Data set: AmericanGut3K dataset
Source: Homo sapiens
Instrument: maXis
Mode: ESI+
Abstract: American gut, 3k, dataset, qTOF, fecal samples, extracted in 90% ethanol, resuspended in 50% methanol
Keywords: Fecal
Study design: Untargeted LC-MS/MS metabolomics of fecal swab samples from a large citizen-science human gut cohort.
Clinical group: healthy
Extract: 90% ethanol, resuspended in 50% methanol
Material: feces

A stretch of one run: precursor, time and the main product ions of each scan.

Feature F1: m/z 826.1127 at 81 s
idx,m/z,intensità
1,159.0904,13
2,188.0711,32
3,205.0956,25
4,209.0256,10
5,248.9164,14
6,334.9367,10
7,348.9318,9
8,359.1105,8
9,455.9904,7
10,475.0844,8
11,475.4570,9
12,532.0615,10
13,538.9416,8
14,609.4652,11
15,622.0269,100
16,623.0345,19
17,626.9478,11
18,644.0258,20
19,666.9269,8
20,713.4343,10
21,784.9816,7
22,824.0889,7

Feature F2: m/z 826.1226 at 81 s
idx,m/z,intensità
1,188.0708,15
2,202.9724,7
3,205.0967,33
4,217.0811,6
5,351.9606,15
6,371.9687,7
7,375.0508,7
8,401.9586,7
9,478.0056,8
10,529.9165,5
11,539.9942,6
12,558.0124,7
13,559.1082,5
14,566.7870,6
15,568.9407,6
16,604.1535,8
17,619.0017,7
18,622.0256,100
19,623.0302,29
20,644.0087,8
21,687.5947,7
22,706.9932,5

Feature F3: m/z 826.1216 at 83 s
idx,m/z,intensità
1,116.0738,11
2,130.0687,9
3,143.0741,10
4,188.0690,28
5,189.0756,14
6,205.0953,26
7,269.9959,9
8,286.8051,11
9,332.9281,10
10,480.9104,10
11,481.9665,9
12,540.0099,11
13,551.4891,9
14,561.9034,9
15,591.7520,10
16,620.5279,12
17,622.0260,100
18,622.9812,11
19,623.0319,36
20,624.0281,10
21,629.0633,14
22,644.0150,22

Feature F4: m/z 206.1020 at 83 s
idx,m/z,intensità
1,118.0644,7
2,132.0813,5
3,143.0749,7
4,144.0820,21
5,146.0602,57
6,159.0930,17
7,160.0728,6
8,170.0576,4
9,188.0714,100
10,189.0735,19
11,206.1032,5

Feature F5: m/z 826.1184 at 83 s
idx,m/z,intensità
1,146.0574,6
2,159.0922,8
3,188.0717,17
4,204.0904,4
5,205.0965,22
6,269.9353,5
7,287.9436,4
8,332.0575,6
9,347.0381,4
10,393.9712,7
11,477.9788,9
12,508.1041,4
13,540.0048,6
14,577.8585,4
15,622.0314,100
16,622.9667,4
17,623.0260,12
18,624.0311,5
19,626.1089,4
20,643.9965,13
21,650.5425,5
22,706.4326,7

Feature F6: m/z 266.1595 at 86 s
idx,m/z,intensità
1,122.0680,21
2,123.0931,26
3,131.9773,31
4,144.0485,24
5,160.1010,21
6,165.1023,100
7,166.1038,12
8,169.0835,18
9,174.1244,11
10,193.0151,58
11,197.0352,13
12,213.9703,25
13,262.1310,22

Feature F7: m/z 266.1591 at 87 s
idx,m/z,intensità
1,123.0979,27
2,124.0915,17
3,147.0957,19
4,149.9382,13
5,155.0863,14
6,156.0853,21
7,165.1034,84
8,166.0910,15
9,166.1076,21
10,193.0108,15
11,195.9443,13
12,204.0928,17
13,211.0268,34
14,248.1449,19
15,248.9778,21
16,266.1572,100

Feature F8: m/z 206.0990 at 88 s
idx,m/z,intensità
1,118.0655,11
2,132.0787,6
3,144.0792,6
4,146.0614,26
5,147.0645,4
6,159.0924,10
7,188.0707,100
8,189.0728,13

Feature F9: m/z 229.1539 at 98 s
idx,m/z,intensità
1,86.0973,100
2,87.0999,9
3,101.0599,7
4,114.9691,8
5,116.0410,11
6,116.0686,72
7,119.9760,6
8,135.9479,7
9,141.0020,9
10,142.9955,8
11,152.9875,9
12,153.9556,6
13,162.9669,7
14,167.1245,6
15,181.9520,9
16,184.9358,9
17,185.0617,9
18,189.0076,9
19,199.0942,10
20,213.1660,14
21,219.0268,8
22,229.1530,67

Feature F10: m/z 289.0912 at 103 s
idx,m/z,intensità
1,101.0581,6
2,112.0414,8
3,118.0647,6
4,144.0760,7
5,144.1198,6
6,157.1304,6
7,176.0820,7
8,177.0076,6
9,221.0538,8
10,231.0892,10
11,232.0593,5
12,241.0557,8
13,251.9921,6
14,262.9187,5
15,272.0824,5
16,272.1847,6
17,284.1478,5
18,289.0890,100

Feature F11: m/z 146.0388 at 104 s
idx,m/z,intensità
1,91.0215,41
2,117.0672,28
3,118.9417,29
4,122.0161,24
5,124.0167,30
6,125.0242,32
7,126.0446,100
8,128.0405,37
9,133.0347,30
10,135.0508,57
11,146.0396,47

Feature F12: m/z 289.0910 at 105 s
idx,m/z,intensità
1,74.8996,11
2,95.0826,4
3,118.0920,6
4,134.1373,5
5,138.0675,5
6,143.1212,5
7,151.0287,4
8,151.8236,3
9,163.9779,4
10,165.0626,4
11,205.0400,3
12,226.1091,3
13,231.0875,9
14,247.0823,3
15,248.0329,3
16,250.0453,3
17,254.0871,3
18,272.1227,5
19,289.0898,100

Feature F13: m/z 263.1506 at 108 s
idx,m/z,intensità
1,261.1302,100

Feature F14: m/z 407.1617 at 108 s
idx,m/z,intensità
1,114.9422,100
2,135.0621,60
3,155.0770,77
4,197.1053,84
5,215.0556,53
6,257.9912,49
7,290.0804,56
8,290.1485,72
9,293.0690,49
10,305.0572,51
11,305.8063,58
12,337.2090,42
13,343.1940,53
14,345.9602,60
15,365.2029,51
16,379.1253,72
17,388.1122,81
18,389.1420,95
19,389.2018,65
20,391.1768,63
21,404.0538,42
22,405.1663,60

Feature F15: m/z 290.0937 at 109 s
idx,m/z,intensità
1,84.0808,15
2,97.1071,30
3,130.0455,13
4,143.1177,34
5,171.1128,31
6,175.1264,20
7,177.9950,10
8,195.0542,13
9,204.8544,18
10,205.0229,25
11,215.0755,14
12,227.2008,11
13,231.0858,31
14,232.0760,19
15,257.9213,11
16,271.1003,13
17,271.1818,14
18,274.1725,35
19,288.2035,14
20,290.0956,100

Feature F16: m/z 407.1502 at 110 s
idx,m/z,intensità
1,142.0152,5
2,162.9967,5
3,172.1285,5
4,177.0292,7
5,236.1036,8
6,269.1093,5
7,277.0902,6
8,277.1548,5
9,311.1031,4
10,325.0331,5
11,331.0573,4
12,338.2097,6
13,338.8364,6
14,343.4201,6
15,344.8715,5
16,355.9904,6
17,359.1771,6
18,371.0836,6
19,383.9861,6
20,387.1915,4
21,389.1447,14
22,407.1517,100

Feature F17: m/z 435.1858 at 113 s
idx,m/z,intensità
1,121.0756,9
2,123.0798,14
3,133.0983,6
4,139.0398,8
5,149.0605,6
6,152.0747,8
7,176.9382,5
8,235.0501,5
9,242.1453,8
10,246.1862,5
11,305.8329,7
12,311.0331,5
13,322.1420,6
14,328.9952,7
15,346.0057,7
16,350.1247,5
17,352.7604,5
18,361.1513,7
19,363.1501,5
20,379.3137,6
21,433.1489,19
22,435.1844,100

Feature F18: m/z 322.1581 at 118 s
idx,m/z,intensità
1,83.0422,6
2,115.9595,6
3,142.0620,4
4,143.0027,4
5,156.0823,4
6,189.0426,4
7,223.1103,5
8,228.0654,6
9,233.0800,5
10,237.1310,6
11,245.8196,5
12,251.0833,6
13,257.1484,5
14,280.1693,5
15,291.0395,8
16,292.0162,4
17,303.1414,100
18,304.1468,21
19,317.0965,4
20,320.1533,8
21,320.1955,6

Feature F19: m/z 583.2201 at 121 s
idx,m/z,intensità
1,138.0501,12
2,160.0753,8
3,178.0976,7
4,243.9459,9
5,246.9184,9
6,275.0904,11
7,309.9561,7
8,388.9233,6
9,410.2851,8
10,426.1577,9
11,465.1118,8
12,477.0026,7
13,488.8176,7
14,502.1826,11
15,507.8048,7
16,512.7079,11
17,517.1901,6
18,558.0190,11
19,559.0248,7
20,565.1286,9
21,567.9693,7
22,583.2189,100

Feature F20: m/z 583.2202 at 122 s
idx,m/z,intensità
1,99.0639,7
2,129.0529,7
3,199.0719,9
4,210.0768,9
5,217.0427,9
6,217.0683,8
7,232.0467,9
8,273.0673,10
9,283.1378,11
10,325.1028,7
11,326.1019,8
12,330.9145,6
13,341.1008,7
14,343.1998,6
15,353.1318,7
16,359.0143,8
17,471.0346,7
18,509.1802,6
19,524.2104,15
20,551.0333,11
21,567.2180,13
22,583.2178,100

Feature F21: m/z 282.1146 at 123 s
idx,m/z,intensità
1,110.0721,58
2,123.0804,100
3,124.0323,10
4,124.0862,68
5,130.0846,10
6,133.0772,8
7,139.0994,8
8,152.0621,13
9,179.1209,9
10,196.1424,9
11,201.0612,8
12,221.1439,14
13,237.1183,17
14,249.0916,8
15,249.1338,9
16,251.1306,10
17,253.0920,11
18,253.1159,21
19,254.1224,13
20,258.1186,12
21,266.0776,10
22,282.1156,11

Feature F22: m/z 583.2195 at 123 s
idx,m/z,intensità
1,85.0255,9
2,129.1058,6
3,167.0758,8
4,176.0807,7
5,179.0580,6
6,187.1022,7
7,199.0922,8
8,204.0771,8
9,228.9784,8
10,276.0840,7
11,293.1748,7
12,302.2055,9
13,336.1094,7
14,341.1579,7
15,351.0227,8
16,389.1393,7
17,403.0709,6
18,403.1659,12
19,426.6673,7
20,486.1410,7
21,558.0097,10
22,583.2216,100

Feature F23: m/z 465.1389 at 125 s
idx,m/z,intensità
1,121.1015,5
2,138.0393,5
3,151.0330,9
4,151.0792,5
5,163.0423,7
6,193.0480,4
7,206.0901,5
8,214.0579,5
9,218.0825,7
10,234.0701,5
11,262.0704,4
12,265.1168,6
13,307.1003,4
14,323.1998,5
15,332.0075,6
16,380.7607,5
17,389.0721,7
18,389.1851,5
19,397.3830,5
20,445.2285,4
21,463.2202,7
22,465.1384,100

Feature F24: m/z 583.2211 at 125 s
idx,m/z,intensità
1,173.9530,5
2,181.0924,8
3,188.1071,6
4,191.0300,7
5,193.0676,6
6,203.1049,6
7,207.0154,7
8,245.0755,6
9,245.9412,6
10,249.9285,6
11,258.1447,6
12,291.0865,6
13,302.1249,6
14,345.0511,7
15,371.1642,6
16,397.2094,13
17,403.1535,6
18,465.9531,7
19,479.1550,7
20,566.2145,5
21,581.2657,7
22,583.2234,100

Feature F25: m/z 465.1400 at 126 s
idx,m/z,intensità
1,125.0942,5
2,127.0780,5
3,171.0634,4
4,189.0432,4
5,231.1033,8
6,234.0714,6
7,243.1208,7
8,247.1531,6
9,266.0904,5
10,266.1543,5
11,277.0762,5
12,281.1263,6
13,283.1641,5
14,285.1228,7
15,349.1479,7
16,388.0421,5
17,388.0976,9
18,419.1467,6
19,447.1946,5
20,461.0615,7
21,462.1817,5
22,465.1400,100

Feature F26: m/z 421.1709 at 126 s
idx,m/z,intensità
1,87.0411,5
2,129.0995,5
3,178.9818,4
4,182.0021,4
5,183.1127,5
6,214.7609,7
7,218.0743,6
8,243.9003,4
9,245.1289,5
10,274.1204,7
11,285.1413,5
12,291.1084,4
13,320.0940,4
14,322.8403,4
15,327.1971,7
16,335.2118,4
17,341.0832,5
18,341.1626,4
19,357.1961,5
20,404.2561,4
21,419.2230,11
22,421.1662,100

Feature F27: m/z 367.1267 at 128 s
idx,m/z,intensità
1,95.0512,5
2,159.0665,6
3,163.0291,5
4,173.1017,4
5,181.0354,6
6,190.0459,6
7,203.1012,6
8,207.0540,24
9,225.0648,5
10,233.0674,8
11,251.0800,23
12,252.1281,4
13,277.0950,22
14,321.1232,100
15,322.1264,12
16,347.1765,7
17,365.1789,9

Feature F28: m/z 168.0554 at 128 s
idx,m/z,intensità
1,84.9572,3
2,100.9911,2
3,103.9761,2
4,109.0795,3
5,113.0360,6
6,121.0246,3
7,123.0626,2
8,126.0454,17
9,128.9626,2
10,134.0290,2
11,135.0500,5
12,136.0511,2
13,137.0110,2
14,139.0523,12
15,139.1736,2
16,145.9823,2
17,148.0569,9
18,148.8468,3
19,151.0399,4
20,154.0553,2
21,155.0462,7
22,168.0551,100

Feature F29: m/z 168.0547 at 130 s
idx,m/z,intensità
1,84.0427,4
2,84.9583,7
3,88.9907,5
4,116.9674,3
5,120.9429,3
6,121.0824,5
7,122.0647,3
8,126.0447,20
9,132.9844,6
10,133.0341,5
11,135.0517,4
12,139.0522,26
13,139.1163,6
14,145.0153,7
15,146.0393,3
16,148.0549,14
17,160.9888,3
18,168.0556,100

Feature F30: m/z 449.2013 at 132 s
idx,m/z,intensità
1,136.0795,18
2,147.0543,9
3,173.1046,11
4,175.0378,9
5,177.1007,9
6,238.1261,10
7,252.1039,10
8,255.1119,9
9,272.2256,11
10,315.1594,10
11,334.2052,10
12,339.0861,11
13,341.1422,15
14,352.1610,9
15,370.3971,10
16,386.1396,11
17,387.1713,10
18,403.1987,10
19,435.2010,10
20,445.1103,11
21,447.1879,11
22,449.2004,100
